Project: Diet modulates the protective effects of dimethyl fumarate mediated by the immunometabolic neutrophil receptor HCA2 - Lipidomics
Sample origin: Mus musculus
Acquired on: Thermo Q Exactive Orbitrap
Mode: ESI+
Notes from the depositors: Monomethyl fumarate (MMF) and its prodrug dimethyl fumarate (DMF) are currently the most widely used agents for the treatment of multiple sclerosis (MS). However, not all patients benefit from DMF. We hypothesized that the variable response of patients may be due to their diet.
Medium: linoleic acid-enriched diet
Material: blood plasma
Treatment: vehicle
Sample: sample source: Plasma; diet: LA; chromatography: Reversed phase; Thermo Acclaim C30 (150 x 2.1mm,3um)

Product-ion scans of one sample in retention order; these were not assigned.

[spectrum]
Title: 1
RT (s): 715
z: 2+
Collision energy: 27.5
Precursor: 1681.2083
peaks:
1) 629.555 = 14
2) 651.534 = 98
3) 652.536 = 33
4) 775.528 = 67
5) 776.529 = 25
6) 834.601 = 100
7) 835.602 = 40
8) 836.599 = 8
9) 2643.990 = 8
10) 3210.808 = 9

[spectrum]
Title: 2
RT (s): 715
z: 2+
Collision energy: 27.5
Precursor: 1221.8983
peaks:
1) 613.517 = 49
2) 629.554 = 20
3) 651.533 = 100
4) 652.540 = 48
5) 737.519 = 24
6) 775.526 = 59
7) 776.536 = 30
8) 796.593 = 19
9) 797.592 = 19
10) 834.598 = 67

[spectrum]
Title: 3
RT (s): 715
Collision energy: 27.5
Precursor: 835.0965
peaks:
1) 86.097 = 36
2) 91.950 = 4
3) 95.086 = 3
4) 146.982 = 100
5) 184.073 = 6
6) 491.253 = 3
7) 629.553 = 14
8) 651.534 = 59
9) 652.532 = 7
10) 775.528 = 10

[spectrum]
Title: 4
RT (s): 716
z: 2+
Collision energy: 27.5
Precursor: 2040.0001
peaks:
1) 625.521 = 17
2) 629.559 = 18
3) 651.534 = 100
4) 652.539 = 41
5) 775.525 = 80
6) 776.536 = 27
7) 808.588 = 25
8) 834.600 = 100
9) 835.613 = 37
10) 836.613 = 15

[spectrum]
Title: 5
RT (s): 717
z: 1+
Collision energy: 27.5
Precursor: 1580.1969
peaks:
1) 146.983 = 56
2) 184.074 = 38
3) 563.543 = 29
4) 585.520 = 17
5) 629.551 = 13
6) 651.535 = 100
7) 709.516 = 62
8) 768.588 = 49
9) 775.527 = 32
10) 834.604 = 29

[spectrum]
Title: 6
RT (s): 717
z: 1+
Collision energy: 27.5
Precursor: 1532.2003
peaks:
1) 125.000 = 3
2) 184.074 = 100
3) 198.089 = 2
4) 200.065 = 1
5) 302.754 = 1
6) 485.401 = 1
7) 720.588 = 2
8) 952.731 = 1
9) 1141.612 = 2
10) 1146.407 = 2

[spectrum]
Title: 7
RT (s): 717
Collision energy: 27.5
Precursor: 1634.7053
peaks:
1) 146.982 = 81
2) 184.074 = 64
3) 625.516 = 18
4) 639.539 = 22
5) 651.534 = 100
6) 652.535 = 42
7) 775.531 = 38
8) 776.532 = 23
9) 834.607 = 44
10) 835.602 = 18

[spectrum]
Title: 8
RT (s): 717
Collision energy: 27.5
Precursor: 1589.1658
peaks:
1) 124.999 = 3
2) 146.982 = 5
3) 184.074 = 100
4) 185.078 = 5
5) 200.122 = 3
6) 478.860 = 3
7) 480.211 = 3
8) 652.548 = 4
9) 735.798 = 3
10) 902.948 = 3

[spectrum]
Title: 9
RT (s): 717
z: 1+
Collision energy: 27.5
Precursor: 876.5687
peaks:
1) 86.097 = 44
2) 91.949 = 57
3) 91.955 = 20
4) 146.982 = 100
5) 184.075 = 35
6) 264.982 = 10
7) 603.537 = 27
8) 625.518 = 95
9) 749.512 = 45
10) 808.593 = 43

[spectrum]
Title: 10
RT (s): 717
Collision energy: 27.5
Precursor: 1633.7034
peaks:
1) 146.982 = 50
2) 184.074 = 54
3) 625.520 = 26
4) 629.557 = 12
5) 651.534 = 100
6) 652.541 = 30
7) 749.508 = 13
8) 775.531 = 31
9) 834.597 = 24
10) 835.611 = 14

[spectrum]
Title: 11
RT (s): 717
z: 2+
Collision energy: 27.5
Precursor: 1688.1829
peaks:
1) 625.520 = 28
2) 651.535 = 100
3) 652.544 = 23
4) 749.513 = 27
5) 775.524 = 72
6) 808.592 = 33
7) 834.603 = 69
8) 835.613 = 22
9) 858.614 = 21
10) 1620.175 = 19

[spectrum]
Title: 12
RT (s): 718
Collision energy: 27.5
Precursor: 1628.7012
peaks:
1) 146.982 = 16
2) 184.074 = 100
3) 185.077 = 15
4) 186.078 = 7
5) 358.261 = 4
6) 651.533 = 19
7) 652.550 = 7
8) 757.518 = 5
9) 775.527 = 10
10) 834.604 = 7

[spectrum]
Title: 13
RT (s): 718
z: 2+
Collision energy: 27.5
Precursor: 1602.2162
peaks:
1) 625.517 = 40
2) 651.536 = 100
3) 652.539 = 73
4) 653.543 = 31
5) 684.499 = 32
6) 743.590 = 34
7) 775.525 = 63
8) 834.601 = 77
9) 835.607 = 70
10) 2263.640 = 43

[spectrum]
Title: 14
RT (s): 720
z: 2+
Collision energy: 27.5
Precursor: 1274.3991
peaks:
1) 444.545 = 5
2) 629.553 = 13
3) 651.534 = 100
4) 652.540 = 26
5) 775.529 = 62
6) 776.530 = 13
7) 834.600 = 82
8) 835.601 = 27
9) 1266.673 = 7
10) 1363.751 = 6

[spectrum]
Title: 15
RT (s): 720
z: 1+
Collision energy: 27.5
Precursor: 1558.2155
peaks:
1) 125.000 = 3
2) 184.074 = 100
3) 198.089 = 2
4) 682.139 = 1
5) 724.983 = 1
6) 742.416 = 1
7) 746.606 = 3
8) 812.617 = 1
9) 851.981 = 1
10) 1063.968 = 1

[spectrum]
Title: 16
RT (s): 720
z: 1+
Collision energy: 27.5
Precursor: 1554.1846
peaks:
1) 146.981 = 86
2) 427.778 = 21
3) 440.252 = 22
4) 537.526 = 34
5) 625.521 = 52
6) 651.536 = 100
7) 683.506 = 70
8) 768.581 = 28
9) 775.532 = 39
10) 834.604 = 46

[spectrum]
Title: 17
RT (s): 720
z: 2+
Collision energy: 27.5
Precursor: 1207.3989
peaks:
1) 629.556 = 22
2) 651.536 = 100
3) 652.535 = 43
4) 709.513 = 59
5) 710.520 = 21
6) 768.592 = 38
7) 775.525 = 56
8) 776.534 = 20
9) 834.607 = 74
10) 835.605 = 27

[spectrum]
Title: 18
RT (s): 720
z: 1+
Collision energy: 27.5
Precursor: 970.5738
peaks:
1) 86.097 = 36
2) 91.947 = 13
3) 91.953 = 40
4) 146.982 = 70
5) 596.008 = 7
6) 621.898 = 8
7) 629.552 = 12
8) 651.534 = 100
9) 775.527 = 43
10) 834.599 = 30

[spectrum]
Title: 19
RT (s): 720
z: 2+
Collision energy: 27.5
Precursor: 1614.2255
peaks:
1) 625.521 = 22
2) 651.534 = 100
3) 652.537 = 27
4) 709.515 = 28
5) 768.590 = 27
6) 775.525 = 58
7) 776.531 = 22
8) 834.605 = 81
9) 835.606 = 39
10) 836.621 = 16

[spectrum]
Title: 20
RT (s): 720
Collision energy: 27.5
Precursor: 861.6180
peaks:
1) 86.097 = 47
2) 91.954 = 32
3) 146.982 = 100
4) 147.986 = 12
5) 184.074 = 85
6) 386.993 = 15
7) 656.568 = 22
8) 677.537 = 18
9) 678.553 = 96
10) 802.536 = 18

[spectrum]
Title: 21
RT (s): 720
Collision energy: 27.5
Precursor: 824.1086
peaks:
1) 60.081 = 1
2) 86.097 = 5
3) 146.982 = 2
4) 184.074 = 100
5) 640.540 = 2

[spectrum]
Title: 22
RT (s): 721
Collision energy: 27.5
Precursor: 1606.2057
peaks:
1) 146.982 = 33
2) 162.986 = 17
3) 184.074 = 100
4) 204.361 = 16
5) 250.588 = 23
6) 301.922 = 19
7) 306.759 = 23
8) 651.541 = 39
9) 652.541 = 37
10) 806.626 = 29

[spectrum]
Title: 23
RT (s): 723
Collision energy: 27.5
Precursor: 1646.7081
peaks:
1) 146.982 = 33
2) 198.090 = 5
3) 341.307 = 3
4) 491.259 = 3
5) 629.552 = 16
6) 651.534 = 100
7) 652.540 = 6
8) 775.527 = 45
9) 776.536 = 3
10) 834.601 = 39

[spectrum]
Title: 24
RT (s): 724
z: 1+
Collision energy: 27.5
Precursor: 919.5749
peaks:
1) 86.097 = 28
2) 91.952 = 39
3) 146.983 = 49
4) 370.392 = 8
5) 651.535 = 100
6) 653.252 = 8
7) 760.387 = 8
8) 775.528 = 38
9) 832.518 = 8
10) 834.593 = 27

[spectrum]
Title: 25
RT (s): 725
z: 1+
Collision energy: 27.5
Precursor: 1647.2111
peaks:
1) 146.982 = 50
2) 198.089 = 7
3) 629.556 = 13
4) 630.557 = 14
5) 651.535 = 100
6) 652.537 = 67
7) 775.527 = 49
8) 776.532 = 28
9) 834.600 = 35
10) 835.603 = 27

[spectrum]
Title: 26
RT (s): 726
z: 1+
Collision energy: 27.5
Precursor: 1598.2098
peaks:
1) 125.000 = 3
2) 184.074 = 100
3) 194.662 = 3
4) 215.335 = 3
5) 271.152 = 3
6) 441.960 = 3
7) 557.211 = 3
8) 730.384 = 3
9) 823.990 = 4
10) 853.968 = 3

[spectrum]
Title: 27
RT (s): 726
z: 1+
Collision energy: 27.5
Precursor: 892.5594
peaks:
1) 86.097 = 29
2) 91.948 = 19
3) 91.954 = 33
4) 146.982 = 86
5) 488.266 = 12
6) 651.535 = 100
7) 689.473 = 11
8) 699.757 = 11
9) 775.531 = 45
10) 834.597 = 25

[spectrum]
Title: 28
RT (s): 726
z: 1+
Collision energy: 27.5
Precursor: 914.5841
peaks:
1) 86.097 = 36
2) 91.949 = 17
3) 91.955 = 18
4) 146.982 = 40
5) 184.074 = 26
6) 207.948 = 11
7) 283.019 = 54
8) 663.535 = 100
9) 787.520 = 28
10) 846.594 = 12

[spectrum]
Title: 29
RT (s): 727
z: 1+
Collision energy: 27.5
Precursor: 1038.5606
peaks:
1) 86.097 = 20
2) 91.949 = 41
3) 91.955 = 25
4) 146.983 = 65
5) 629.545 = 14
6) 647.217 = 16
7) 651.536 = 100
8) 775.528 = 39
9) 804.956 = 15
10) 834.604 = 56

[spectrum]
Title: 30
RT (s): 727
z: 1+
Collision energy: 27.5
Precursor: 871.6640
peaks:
1) 73.492 = 23
2) 91.954 = 76
3) 97.181 = 22
4) 106.182 = 21
5) 123.538 = 22
6) 152.498 = 24
7) 173.236 = 23
8) 184.074 = 100
9) 227.480 = 22
10) 268.751 = 22

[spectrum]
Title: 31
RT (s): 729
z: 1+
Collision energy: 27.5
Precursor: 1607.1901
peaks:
1) 146.982 = 12
2) 184.074 = 100
3) 282.328 = 7
4) 394.783 = 8
5) 425.563 = 8
6) 429.697 = 8
7) 572.069 = 10
8) 651.543 = 11
9) 1027.039 = 10
10) 1248.444 = 13

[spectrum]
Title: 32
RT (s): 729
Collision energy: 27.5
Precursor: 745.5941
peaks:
1) 86.097 = 5
2) 91.953 = 10
3) 184.074 = 100
4) 185.077 = 8
5) 352.756 = 2
6) 513.950 = 3
7) 556.795 = 3
8) 604.539 = 6
9) 640.227 = 3
10) 686.508 = 3

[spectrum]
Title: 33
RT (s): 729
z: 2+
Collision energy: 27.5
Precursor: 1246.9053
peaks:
1) 216.528 = 52
2) 332.813 = 62
3) 341.552 = 60
4) 441.892 = 59
5) 651.540 = 97
6) 667.187 = 70
7) 710.927 = 70
8) 834.598 = 93
9) 1446.022 = 88
10) 1545.667 = 100

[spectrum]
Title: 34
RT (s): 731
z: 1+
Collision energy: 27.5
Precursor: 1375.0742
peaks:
1) 146.982 = 100
2) 603.533 = 22
3) 625.513 = 55
4) 651.536 = 91
5) 749.504 = 25
6) 775.522 = 31
7) 795.239 = 20
8) 808.577 = 27
9) 1044.821 = 24
10) 1207.278 = 18

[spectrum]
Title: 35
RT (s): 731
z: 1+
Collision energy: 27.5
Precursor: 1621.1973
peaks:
1) 146.982 = 100
2) 184.074 = 47
3) 304.287 = 39
4) 313.143 = 34
5) 344.199 = 39
6) 651.532 = 86
7) 652.535 = 72
8) 1066.628 = 57
9) 1310.231 = 54
10) 1588.014 = 67

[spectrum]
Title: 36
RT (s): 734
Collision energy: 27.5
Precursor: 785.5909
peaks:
1) 86.097 = 5
2) 91.948 = 2
3) 91.954 = 2
4) 146.982 = 3
5) 184.074 = 100
6) 185.078 = 11

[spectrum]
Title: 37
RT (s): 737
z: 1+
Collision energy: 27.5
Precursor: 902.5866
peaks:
1) 71.073 = 2
2) 86.097 = 29
3) 91.950 = 4
4) 146.982 = 62
5) 341.305 = 5
6) 491.253 = 3
7) 629.550 = 16
8) 651.534 = 100
9) 775.526 = 30
10) 834.600 = 20

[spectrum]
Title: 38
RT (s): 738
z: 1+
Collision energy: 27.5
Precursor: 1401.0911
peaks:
1) 146.982 = 54
2) 341.303 = 11
3) 477.729 = 13
4) 625.518 = 12
5) 629.553 = 11
6) 651.535 = 100
7) 775.523 = 34
8) 834.596 = 28
9) 1308.932 = 12
10) 1340.257 = 13

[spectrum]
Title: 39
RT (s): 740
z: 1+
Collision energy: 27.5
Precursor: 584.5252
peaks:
1) 73.615 = 19
2) 75.301 = 20
3) 82.179 = 20
4) 82.416 = 23
5) 85.540 = 20
6) 91.952 = 100
7) 110.486 = 23
8) 111.225 = 22
9) 123.176 = 20
10) 237.012 = 28

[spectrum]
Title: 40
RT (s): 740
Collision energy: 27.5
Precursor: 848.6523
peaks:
1) 86.097 = 14
2) 91.950 = 13
3) 146.982 = 23
4) 184.074 = 100
5) 233.199 = 3
6) 305.917 = 3
7) 516.098 = 4
8) 591.415 = 4
9) 625.390 = 4
10) 665.543 = 13

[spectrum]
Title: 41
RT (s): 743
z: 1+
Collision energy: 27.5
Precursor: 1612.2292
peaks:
1) 125.000 = 3
2) 184.074 = 100
3) 198.090 = 2
4) 800.623 = 3
5) 812.618 = 3

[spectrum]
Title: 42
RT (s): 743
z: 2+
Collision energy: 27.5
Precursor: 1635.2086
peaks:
1) 639.537 = 46
2) 640.542 = 28
3) 651.536 = 100
4) 652.538 = 45
5) 763.528 = 35
6) 775.525 = 54
7) 822.599 = 45
8) 823.604 = 37
9) 834.600 = 63
10) 835.602 = 39

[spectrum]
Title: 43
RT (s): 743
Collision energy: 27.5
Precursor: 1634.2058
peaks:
1) 146.982 = 42
2) 184.074 = 86
3) 198.089 = 11
4) 617.551 = 19
5) 639.532 = 50
6) 651.534 = 100
7) 763.526 = 23
8) 775.530 = 31
9) 822.600 = 21
10) 834.601 = 30

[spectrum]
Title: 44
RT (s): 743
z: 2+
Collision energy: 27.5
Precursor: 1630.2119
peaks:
1) 528.349 = 17
2) 635.547 = 25
3) 651.535 = 100
4) 652.537 = 20
5) 759.534 = 71
6) 775.531 = 36
7) 818.608 = 49
8) 834.600 = 78
9) 835.602 = 17
10) 2043.411 = 13

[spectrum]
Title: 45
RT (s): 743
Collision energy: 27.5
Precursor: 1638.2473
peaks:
1) 125.000 = 3
2) 146.982 = 7
3) 184.074 = 100
4) 198.089 = 5
5) 528.347 = 6
6) 629.566 = 4
7) 651.536 = 18
8) 652.541 = 4
9) 775.534 = 7
10) 829.596 = 3

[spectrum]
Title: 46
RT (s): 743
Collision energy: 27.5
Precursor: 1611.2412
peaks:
1) 125.000 = 1
2) 139.998 = 1
3) 146.983 = 2
4) 184.074 = 100
5) 185.077 = 11
6) 186.079 = 2
7) 198.089 = 3
8) 651.535 = 2
9) 718.705 = 2
10) 761.003 = 2

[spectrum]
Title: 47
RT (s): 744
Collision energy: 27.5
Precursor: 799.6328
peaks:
1) 60.081 = 1
2) 86.097 = 4
3) 87.100 = 1
4) 91.950 = 2
5) 104.107 = 1
6) 125.000 = 1
7) 184.074 = 100
8) 185.077 = 21
9) 186.078 = 12
10) 187.083 = 1

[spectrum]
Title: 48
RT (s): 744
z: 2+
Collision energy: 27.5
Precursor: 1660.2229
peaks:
1) 651.534 = 100
2) 652.540 = 26
3) 677.552 = 31
4) 775.521 = 49
5) 776.539 = 18
6) 801.547 = 14
7) 834.601 = 66
8) 835.608 = 21
9) 860.621 = 22
10) 2838.667 = 13

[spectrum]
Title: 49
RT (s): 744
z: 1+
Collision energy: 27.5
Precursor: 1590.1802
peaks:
1) 124.999 = 4
2) 140.635 = 3
3) 182.367 = 4
4) 184.074 = 100
5) 185.077 = 5
6) 201.487 = 3
7) 201.711 = 3
8) 322.500 = 3
9) 445.456 = 5
10) 454.839 = 4

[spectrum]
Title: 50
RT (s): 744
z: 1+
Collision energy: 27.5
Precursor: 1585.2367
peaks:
1) 184.074 = 100
2) 185.078 = 6
3) 223.629 = 3
4) 230.041 = 3
5) 242.726 = 3
6) 281.131 = 3
7) 491.109 = 5
8) 742.855 = 5
9) 974.037 = 5
10) 1070.484 = 5

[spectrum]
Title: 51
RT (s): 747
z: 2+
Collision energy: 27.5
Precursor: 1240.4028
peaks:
1) 341.306 = 5
2) 491.256 = 4
3) 629.553 = 9
4) 651.444 = 2
5) 651.535 = 100
6) 652.537 = 26
7) 775.527 = 47
8) 776.531 = 13
9) 834.601 = 52
10) 835.605 = 17

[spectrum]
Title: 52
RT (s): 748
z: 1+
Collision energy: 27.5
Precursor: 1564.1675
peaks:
1) 125.000 = 3
2) 184.074 = 100
3) 285.682 = 1
4) 329.301 = 1
5) 414.888 = 1
6) 543.156 = 1
7) 812.623 = 4
8) 1198.819 = 2
9) 1294.506 = 1
10) 1417.185 = 1

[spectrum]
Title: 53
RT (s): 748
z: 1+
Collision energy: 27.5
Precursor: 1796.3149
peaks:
1) 125.000 = 5
2) 169.958 = 1
3) 184.074 = 100
4) 185.077 = 3
5) 203.341 = 1
6) 229.933 = 1
7) 459.758 = 1
8) 507.060 = 2
9) 812.622 = 4
10) 890.009 = 2

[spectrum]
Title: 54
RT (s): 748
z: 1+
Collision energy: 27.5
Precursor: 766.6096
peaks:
1) 60.081 = 1
2) 86.097 = 3
3) 91.954 = 2
4) 125.000 = 1
5) 184.074 = 100

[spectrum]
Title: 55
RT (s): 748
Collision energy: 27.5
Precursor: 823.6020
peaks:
1) 86.097 = 13
2) 87.100 = 2
3) 91.949 = 5
4) 91.955 = 4
5) 146.982 = 29
6) 184.074 = 100
7) 185.077 = 10
8) 618.557 = 6
9) 640.539 = 15
10) 764.531 = 3

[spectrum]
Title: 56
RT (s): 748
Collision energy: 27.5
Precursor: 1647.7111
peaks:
1) 146.982 = 31
2) 341.305 = 8
3) 629.552 = 9
4) 630.558 = 8
5) 651.534 = 100
6) 652.538 = 76
7) 775.528 = 33
8) 776.530 = 30
9) 834.601 = 26
10) 835.604 = 24

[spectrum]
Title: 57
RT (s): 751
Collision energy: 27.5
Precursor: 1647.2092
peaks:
1) 146.982 = 27
2) 198.090 = 6
3) 341.306 = 7
4) 629.551 = 9
5) 651.534 = 100
6) 652.538 = 60
7) 775.527 = 37
8) 776.530 = 25
9) 834.600 = 26
10) 835.605 = 21

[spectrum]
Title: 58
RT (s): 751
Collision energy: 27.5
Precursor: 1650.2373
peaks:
1) 125.000 = 3
2) 146.982 = 3
3) 184.074 = 100
4) 198.089 = 3
5) 651.539 = 4
6) 652.540 = 7
7) 653.543 = 7
8) 654.544 = 3
9) 776.533 = 3
10) 812.621 = 3

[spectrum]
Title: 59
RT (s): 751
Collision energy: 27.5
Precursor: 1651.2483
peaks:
1) 125.000 = 4
2) 146.982 = 1
3) 184.074 = 100
4) 185.078 = 6
5) 198.089 = 4
6) 506.364 = 2
7) 528.344 = 4
8) 653.546 = 2
9) 654.550 = 1
10) 838.642 = 1

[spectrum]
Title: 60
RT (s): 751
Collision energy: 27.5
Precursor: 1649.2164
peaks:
1) 146.982 = 36
2) 184.074 = 50
3) 651.534 = 69
4) 652.539 = 100
5) 653.540 = 62
6) 775.530 = 25
7) 776.536 = 32
8) 777.535 = 25
9) 835.605 = 25
10) 836.610 = 21

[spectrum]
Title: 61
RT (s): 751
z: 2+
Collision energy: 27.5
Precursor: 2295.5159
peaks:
1) 435.228 = 5
2) 565.447 = 5
3) 651.529 = 6
4) 812.619 = 100
5) 813.625 = 27
6) 1003.918 = 6
7) 1198.796 = 9

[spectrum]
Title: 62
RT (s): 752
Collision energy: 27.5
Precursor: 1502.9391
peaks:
1) 126.056 = 34
2) 138.055 = 26
3) 144.066 = 29
4) 186.077 = 58
5) 187.081 = 17
6) 204.087 = 100
7) 205.091 = 33
8) 264.269 = 68
9) 265.273 = 44
10) 290.088 = 17

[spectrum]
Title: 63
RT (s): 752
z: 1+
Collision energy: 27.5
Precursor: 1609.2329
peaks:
1) 124.999 = 3
2) 146.982 = 4
3) 184.074 = 100
4) 185.077 = 3
5) 255.644 = 3
6) 410.167 = 3
7) 651.536 = 7
8) 652.535 = 6
9) 775.528 = 3
10) 834.593 = 5

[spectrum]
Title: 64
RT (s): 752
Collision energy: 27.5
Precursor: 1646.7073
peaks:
1) 146.982 = 18
2) 198.090 = 4
3) 341.306 = 6
4) 629.552 = 9
5) 651.534 = 100
6) 652.538 = 7
7) 775.527 = 34
8) 776.526 = 3
9) 834.601 = 29
10) 835.607 = 3

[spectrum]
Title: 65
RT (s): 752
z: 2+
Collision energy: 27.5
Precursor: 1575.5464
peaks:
1) 651.533 = 53
2) 652.539 = 24
3) 775.528 = 33
4) 776.533 = 14
5) 834.597 = 39
6) 835.604 = 19
7) 995.724 = 5
8) 1197.800 = 100
9) 1198.806 = 81
10) 1199.800 = 19

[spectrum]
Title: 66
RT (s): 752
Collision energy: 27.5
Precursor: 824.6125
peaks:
1) 86.097 = 8
2) 91.948 = 2
3) 91.954 = 4
4) 146.982 = 10
5) 184.074 = 100
6) 185.078 = 4
7) 471.239 = 1
8) 619.555 = 3
9) 641.542 = 6
10) 765.531 = 2

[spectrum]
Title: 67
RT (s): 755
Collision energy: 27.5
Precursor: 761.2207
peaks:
1) 86.097 = 4
2) 91.058 = 5
3) 167.056 = 6
4) 184.074 = 100
5) 185.078 = 9
6) 299.063 = 8
7) 300.063 = 6
8) 301.060 = 6
9) 359.030 = 4
10) 361.027 = 4

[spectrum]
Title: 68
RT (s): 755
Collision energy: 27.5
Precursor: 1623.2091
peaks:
1) 146.982 = 85
2) 184.074 = 100
3) 627.531 = 40
4) 628.539 = 29
5) 651.533 = 80
6) 652.536 = 60
7) 751.527 = 29
8) 752.525 = 24
9) 775.523 = 38
10) 834.600 = 31

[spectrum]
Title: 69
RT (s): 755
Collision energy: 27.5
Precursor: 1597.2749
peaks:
1) 146.982 = 11
2) 184.074 = 100
3) 198.089 = 3
4) 579.540 = 3
5) 601.518 = 5
6) 602.524 = 3
7) 651.533 = 12
8) 652.536 = 8
9) 775.535 = 3
10) 834.605 = 3

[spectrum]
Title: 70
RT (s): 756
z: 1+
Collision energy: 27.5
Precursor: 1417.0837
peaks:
1) 102.030 = 6
2) 146.982 = 39
3) 341.306 = 11
4) 629.544 = 8
5) 651.427 = 8
6) 651.534 = 100
7) 775.520 = 22
8) 810.085 = 7
9) 834.594 = 13
10) 909.429 = 7

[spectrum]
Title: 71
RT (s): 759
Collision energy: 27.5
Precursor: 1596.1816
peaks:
1) 146.982 = 100
2) 601.520 = 57
3) 624.573 = 54
4) 627.533 = 32
5) 651.534 = 94
6) 725.510 = 45
7) 748.568 = 47
8) 775.523 = 39
9) 784.586 = 43
10) 834.606 = 31

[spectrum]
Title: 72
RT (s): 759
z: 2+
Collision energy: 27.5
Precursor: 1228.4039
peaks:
1) 627.535 = 26
2) 629.554 = 9
3) 651.534 = 100
4) 652.537 = 30
5) 751.525 = 25
6) 775.528 = 41
7) 776.529 = 15
8) 810.603 = 28
9) 834.601 = 52
10) 835.605 = 21

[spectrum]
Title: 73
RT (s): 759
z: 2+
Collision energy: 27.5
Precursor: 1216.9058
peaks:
1) 605.550 = 33
2) 627.535 = 100
3) 628.537 = 25
4) 651.535 = 92
5) 652.537 = 40
6) 751.525 = 68
7) 775.527 = 42
8) 810.602 = 85
9) 811.605 = 31
10) 834.603 = 47

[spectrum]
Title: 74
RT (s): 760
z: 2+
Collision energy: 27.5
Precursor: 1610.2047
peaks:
1) 627.533 = 74
2) 651.534 = 83
3) 652.541 = 29
4) 751.529 = 88
5) 752.531 = 22
6) 775.530 = 43
7) 810.606 = 100
8) 822.605 = 33
9) 834.605 = 55
10) 3078.159 = 21

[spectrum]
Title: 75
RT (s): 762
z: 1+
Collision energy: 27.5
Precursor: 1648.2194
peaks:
1) 146.982 = 74
2) 605.558 = 27
3) 627.535 = 33
4) 651.535 = 100
5) 652.538 = 44
6) 653.550 = 51
7) 677.555 = 38
8) 775.522 = 48
9) 777.547 = 31
10) 835.604 = 31

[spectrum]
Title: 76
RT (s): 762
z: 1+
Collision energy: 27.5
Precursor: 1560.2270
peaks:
1) 125.000 = 3
2) 184.074 = 100
3) 312.232 = 3
4) 457.017 = 3
5) 605.562 = 3
6) 811.786 = 3
7) 943.840 = 3
8) 986.853 = 4
9) 1076.085 = 3
10) 1433.541 = 3

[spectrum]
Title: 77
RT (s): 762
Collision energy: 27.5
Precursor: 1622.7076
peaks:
1) 146.982 = 68
2) 198.090 = 11
3) 605.551 = 25
4) 627.534 = 62
5) 629.552 = 11
6) 651.535 = 100
7) 751.527 = 37
8) 775.528 = 36
9) 810.598 = 32
10) 834.599 = 37

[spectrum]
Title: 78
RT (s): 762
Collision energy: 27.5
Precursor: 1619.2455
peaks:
1) 146.981 = 100
2) 184.073 = 57
3) 421.137 = 41
4) 536.009 = 34
5) 624.574 = 59
6) 627.538 = 88
7) 651.538 = 49
8) 751.516 = 49
9) 810.606 = 69
10) 831.058 = 34

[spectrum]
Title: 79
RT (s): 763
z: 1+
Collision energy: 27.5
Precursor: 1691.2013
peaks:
1) 146.981 = 74
2) 374.124 = 53
3) 627.542 = 80
4) 651.537 = 100
5) 663.538 = 51
6) 678.130 = 54
7) 679.653 = 50
8) 708.795 = 49
9) 779.562 = 55
10) 1346.245 = 63

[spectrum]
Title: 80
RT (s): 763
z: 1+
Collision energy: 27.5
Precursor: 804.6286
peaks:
1) 60.081 = 2
2) 86.097 = 4
3) 91.950 = 7
4) 104.108 = 2
5) 184.074 = 100
6) 184.808 = 1
7) 185.078 = 5
8) 186.079 = 3
9) 656.022 = 2
10) 668.700 = 2

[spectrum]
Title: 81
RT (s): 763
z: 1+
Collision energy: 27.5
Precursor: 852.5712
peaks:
1) 86.097 = 9
2) 91.949 = 12
3) 91.955 = 12
4) 146.982 = 14
5) 162.957 = 11
6) 184.074 = 100
7) 185.077 = 10
8) 462.363 = 6
9) 601.516 = 10
10) 784.571 = 8

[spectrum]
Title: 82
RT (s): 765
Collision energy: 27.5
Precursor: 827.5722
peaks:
1) 86.097 = 7
2) 87.100 = 1
3) 91.951 = 4
4) 125.001 = 2
5) 162.957 = 9
6) 184.074 = 100
7) 185.078 = 12
8) 300.834 = 1
9) 382.323 = 1
10) 786.005 = 1

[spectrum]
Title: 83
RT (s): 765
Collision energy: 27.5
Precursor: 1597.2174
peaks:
1) 146.982 = 70
2) 184.074 = 64
3) 198.090 = 36
4) 504.349 = 24
5) 506.360 = 29
6) 605.552 = 38
7) 627.533 = 100
8) 748.563 = 19
9) 751.533 = 55
10) 810.606 = 66

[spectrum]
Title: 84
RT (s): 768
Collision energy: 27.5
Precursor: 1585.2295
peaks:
1) 146.982 = 9
2) 184.074 = 100
3) 214.807 = 5
4) 330.443 = 5
5) 341.191 = 5
6) 484.721 = 5
7) 627.535 = 9
8) 751.536 = 9
9) 1094.666 = 6
10) 1109.302 = 6

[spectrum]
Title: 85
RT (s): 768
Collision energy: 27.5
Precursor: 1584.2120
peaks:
1) 109.511 = 3
2) 125.000 = 4
3) 131.834 = 4
4) 146.982 = 3
5) 184.074 = 100
6) 468.465 = 5
7) 505.621 = 4
8) 509.650 = 5
9) 627.541 = 8
10) 1438.986 = 6

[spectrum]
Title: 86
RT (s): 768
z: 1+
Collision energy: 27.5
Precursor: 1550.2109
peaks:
1) 125.000 = 2
2) 184.074 = 100
3) 185.078 = 6
4) 198.090 = 2
5) 762.597 = 2
6) 763.609 = 1
7) 788.626 = 1
8) 789.625 = 2

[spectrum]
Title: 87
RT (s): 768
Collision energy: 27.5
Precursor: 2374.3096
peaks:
1) 184.074 = 100
2) 198.089 = 8
3) 605.552 = 11
4) 627.534 = 38
5) 628.542 = 10
6) 751.525 = 29
7) 752.533 = 9
8) 788.626 = 7
9) 810.599 = 37
10) 811.608 = 16

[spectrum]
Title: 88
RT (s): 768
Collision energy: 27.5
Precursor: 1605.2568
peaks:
1) 125.000 = 3
2) 184.074 = 100
3) 185.077 = 13
4) 186.078 = 5
5) 198.089 = 5
6) 504.347 = 7
7) 505.353 = 3
8) 506.364 = 3
9) 507.365 = 2
10) 1210.902 = 2

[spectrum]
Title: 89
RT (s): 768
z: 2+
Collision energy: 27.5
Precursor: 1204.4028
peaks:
1) 605.552 = 36
2) 606.557 = 19
3) 627.534 = 100
4) 628.537 = 59
5) 629.544 = 9
6) 751.526 = 65
7) 752.530 = 49
8) 810.602 = 82
9) 811.603 = 58
10) 812.611 = 11

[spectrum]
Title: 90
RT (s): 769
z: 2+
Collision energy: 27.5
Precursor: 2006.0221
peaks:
1) 605.552 = 19
2) 627.535 = 62
3) 628.538 = 19
4) 653.551 = 10
5) 751.527 = 59
6) 752.533 = 24
7) 777.544 = 9
8) 810.599 = 100
9) 811.606 = 45
10) 836.617 = 18

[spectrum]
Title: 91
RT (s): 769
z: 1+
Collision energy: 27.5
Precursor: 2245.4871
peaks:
1) 184.074 = 100
2) 507.074 = 2
3) 507.143 = 2
4) 530.283 = 2
5) 565.976 = 2
6) 780.778 = 2
7) 788.614 = 6
8) 811.633 = 2
9) 1393.743 = 3
10) 2155.694 = 3

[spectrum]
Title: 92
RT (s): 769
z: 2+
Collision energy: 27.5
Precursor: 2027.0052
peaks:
1) 605.549 = 11
2) 627.534 = 50
3) 628.538 = 11
4) 751.527 = 51
5) 752.534 = 14
6) 810.599 = 100
7) 811.610 = 23
8) 1192.129 = 8
9) 1598.201 = 13
10) 1600.203 = 10

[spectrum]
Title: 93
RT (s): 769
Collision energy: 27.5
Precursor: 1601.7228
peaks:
1) 125.000 = 3
2) 146.982 = 6
3) 184.074 = 100
4) 185.077 = 6
5) 198.089 = 3
6) 627.532 = 3
7) 628.537 = 3
8) 629.541 = 3
9) 752.532 = 2
10) 812.607 = 3

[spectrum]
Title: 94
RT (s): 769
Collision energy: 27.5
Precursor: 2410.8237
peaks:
1) 184.074 = 26
2) 605.552 = 27
3) 606.561 = 23
4) 627.534 = 78
5) 628.547 = 27
6) 751.529 = 66
7) 752.538 = 38
8) 810.601 = 100
9) 811.603 = 27
10) 1743.668 = 28

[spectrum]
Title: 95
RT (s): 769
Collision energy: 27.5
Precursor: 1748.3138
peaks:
1) 121.536 = 4
2) 125.000 = 7
3) 126.662 = 4
4) 131.707 = 4
5) 171.785 = 5
6) 181.879 = 6
7) 184.074 = 100
8) 248.587 = 7
9) 366.020 = 8
10) 513.049 = 8

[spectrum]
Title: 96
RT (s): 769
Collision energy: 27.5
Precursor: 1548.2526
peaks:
1) 125.000 = 3
2) 184.074 = 100
3) 184.098 = 2
4) 185.077 = 5
5) 185.092 = 2
6) 220.039 = 2
7) 381.785 = 2
8) 521.651 = 2
9) 535.500 = 2
10) 840.008 = 2

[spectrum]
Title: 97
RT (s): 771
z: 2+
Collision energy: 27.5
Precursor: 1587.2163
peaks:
1) 504.346 = 17
2) 605.552 = 21
3) 627.534 = 63
4) 628.537 = 26
5) 751.526 = 62
6) 752.530 = 25
7) 788.619 = 45
8) 789.621 = 18
9) 810.600 = 100
10) 811.604 = 43

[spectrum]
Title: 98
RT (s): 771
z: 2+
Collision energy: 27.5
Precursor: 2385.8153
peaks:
1) 605.552 = 12
2) 627.534 = 48
3) 628.538 = 10
4) 751.527 = 51
5) 752.530 = 12
6) 802.633 = 4
7) 810.601 = 100
8) 811.604 = 24
9) 1598.208 = 11
10) 1599.209 = 6

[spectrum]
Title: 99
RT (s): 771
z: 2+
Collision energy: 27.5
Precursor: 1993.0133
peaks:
1) 605.552 = 16
2) 606.555 = 4
3) 627.534 = 58
4) 628.537 = 15
5) 751.527 = 56
6) 752.531 = 15
7) 810.601 = 100
8) 811.604 = 32
9) 1598.217 = 8
10) 1599.215 = 6

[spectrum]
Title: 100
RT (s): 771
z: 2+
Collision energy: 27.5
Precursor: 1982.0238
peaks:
1) 605.552 = 17
2) 627.534 = 54
3) 628.537 = 14
4) 751.527 = 59
5) 752.532 = 16
6) 788.619 = 45
7) 789.621 = 12
8) 810.601 = 100
9) 811.604 = 35
10) 1598.208 = 10

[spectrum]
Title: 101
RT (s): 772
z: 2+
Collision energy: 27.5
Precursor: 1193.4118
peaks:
1) 184.074 = 100
2) 605.555 = 8
3) 627.535 = 30
4) 628.540 = 9
5) 648.630 = 4
6) 751.528 = 19
7) 752.528 = 4
8) 788.617 = 9
9) 810.598 = 30
10) 811.607 = 6

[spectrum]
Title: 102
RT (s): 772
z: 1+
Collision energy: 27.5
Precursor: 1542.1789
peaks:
1) 125.000 = 3
2) 184.074 = 100
3) 203.544 = 1
4) 264.268 = 1
5) 332.772 = 1
6) 337.060 = 1
7) 788.610 = 3

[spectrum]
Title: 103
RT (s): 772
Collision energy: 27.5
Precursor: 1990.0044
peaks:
1) 184.074 = 100
2) 198.090 = 39
3) 504.347 = 76
4) 506.362 = 61
5) 605.553 = 34
6) 807.595 = 22
7) 824.554 = 16
8) 826.566 = 29
9) 1201.395 = 16
10) 1201.900 = 35

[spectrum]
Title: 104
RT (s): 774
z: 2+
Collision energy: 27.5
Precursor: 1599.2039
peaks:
1) 605.552 = 24
2) 606.555 = 13
3) 627.534 = 84
4) 628.538 = 40
5) 751.527 = 69
6) 752.530 = 40
7) 788.616 = 7
8) 810.601 = 100
9) 811.603 = 63
10) 1599.226 = 5

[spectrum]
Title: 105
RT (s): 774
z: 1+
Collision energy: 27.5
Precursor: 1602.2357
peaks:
1) 125.000 = 3
2) 146.982 = 3
3) 184.074 = 100
4) 185.078 = 4
5) 198.090 = 2
6) 628.535 = 2
7) 629.542 = 1
8) 788.620 = 2
9) 812.606 = 1
10) 814.631 = 2

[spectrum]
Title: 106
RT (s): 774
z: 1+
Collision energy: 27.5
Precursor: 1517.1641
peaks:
1) 110.282 = 3
2) 115.855 = 2
3) 168.177 = 3
4) 184.074 = 100
5) 185.078 = 6
6) 279.119 = 3
7) 307.237 = 2
8) 498.218 = 3
9) 846.614 = 4
10) 986.469 = 3

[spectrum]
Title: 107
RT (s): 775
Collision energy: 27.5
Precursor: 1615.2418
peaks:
1) 124.999 = 3
2) 162.956 = 5
3) 184.074 = 100
4) 185.077 = 5
5) 198.089 = 3
6) 288.009 = 2
7) 504.348 = 3
8) 507.117 = 4
9) 767.504 = 4
10) 1595.055 = 3

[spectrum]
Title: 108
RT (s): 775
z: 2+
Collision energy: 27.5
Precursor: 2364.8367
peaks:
1) 524.377 = 2
2) 788.619 = 100
3) 789.624 = 23
4) 802.642 = 4
5) 810.611 = 3
6) 811.602 = 3
7) 1576.233 = 29
8) 1577.241 = 16
9) 4293.951 = 3

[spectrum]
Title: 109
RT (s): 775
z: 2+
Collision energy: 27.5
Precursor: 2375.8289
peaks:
1) 627.535 = 33
2) 628.537 = 11
3) 751.527 = 38
4) 752.531 = 13
5) 788.620 = 41
6) 810.601 = 100
7) 811.606 = 30
8) 1576.224 = 11
9) 1598.215 = 15
10) 1599.222 = 11

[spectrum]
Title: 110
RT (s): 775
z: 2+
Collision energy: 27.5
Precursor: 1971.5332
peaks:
1) 308.066 = 2
2) 524.372 = 3
3) 788.619 = 100
4) 789.622 = 49
5) 790.625 = 10
6) 802.637 = 4
7) 1576.233 = 21
8) 1577.228 = 20
9) 1578.227 = 9
10) 3300.945 = 2

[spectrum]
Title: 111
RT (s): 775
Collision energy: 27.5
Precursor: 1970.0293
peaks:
1) 146.982 = 1
2) 184.074 = 100
3) 185.078 = 1
4) 198.089 = 2
5) 627.537 = 2
6) 788.618 = 10
7) 789.621 = 2
8) 810.604 = 1
9) 811.615 = 1
10) 1576.220 = 2

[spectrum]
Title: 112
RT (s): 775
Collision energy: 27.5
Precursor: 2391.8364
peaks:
1) 184.074 = 100
2) 198.090 = 12
3) 606.560 = 11
4) 627.535 = 23
5) 628.538 = 24
6) 751.529 = 15
7) 752.530 = 13
8) 810.593 = 22
9) 811.601 = 20
10) 812.614 = 10

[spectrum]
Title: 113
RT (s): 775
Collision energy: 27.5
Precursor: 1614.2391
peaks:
1) 125.000 = 4
2) 146.982 = 4
3) 162.956 = 5
4) 184.074 = 100
5) 281.101 = 3
6) 461.820 = 3
7) 534.853 = 3
8) 535.271 = 3
9) 767.504 = 7
10) 788.615 = 4

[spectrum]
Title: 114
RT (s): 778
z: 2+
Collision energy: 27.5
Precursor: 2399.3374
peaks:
1) 605.554 = 13
2) 627.535 = 49
3) 628.538 = 15
4) 650.586 = 12
5) 751.527 = 52
6) 752.531 = 17
7) 774.579 = 16
8) 810.601 = 100
9) 811.603 = 42
10) 833.656 = 13

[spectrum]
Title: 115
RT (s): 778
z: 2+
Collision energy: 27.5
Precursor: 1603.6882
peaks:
1) 504.346 = 100
2) 506.364 = 30
3) 605.552 = 23
4) 788.618 = 77
5) 789.621 = 84
6) 814.629 = 82
7) 815.636 = 65
8) 1209.380 = 45
9) 1209.890 = 35
10) 1603.691 = 28

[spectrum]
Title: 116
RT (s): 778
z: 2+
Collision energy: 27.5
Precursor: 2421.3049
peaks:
1) 605.555 = 10
2) 627.534 = 42
3) 628.540 = 14
4) 751.527 = 49
5) 752.529 = 14
6) 810.601 = 100
7) 811.599 = 32
8) 812.616 = 6
9) 1598.214 = 16
10) 1599.197 = 10

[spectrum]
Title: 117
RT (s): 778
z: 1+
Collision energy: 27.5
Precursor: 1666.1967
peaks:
1) 146.982 = 55
2) 304.648 = 9
3) 430.900 = 8
4) 488.189 = 11
5) 547.424 = 9
6) 605.556 = 39
7) 627.534 = 100
8) 751.528 = 75
9) 810.601 = 96
10) 884.128 = 9

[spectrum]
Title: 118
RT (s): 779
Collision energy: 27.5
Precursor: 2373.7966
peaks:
1) 184.074 = 100
2) 198.089 = 11
3) 605.553 = 19
4) 627.536 = 43
5) 628.537 = 24
6) 751.531 = 32
7) 752.536 = 15
8) 810.602 = 47
9) 811.605 = 15
10) 1136.431 = 12
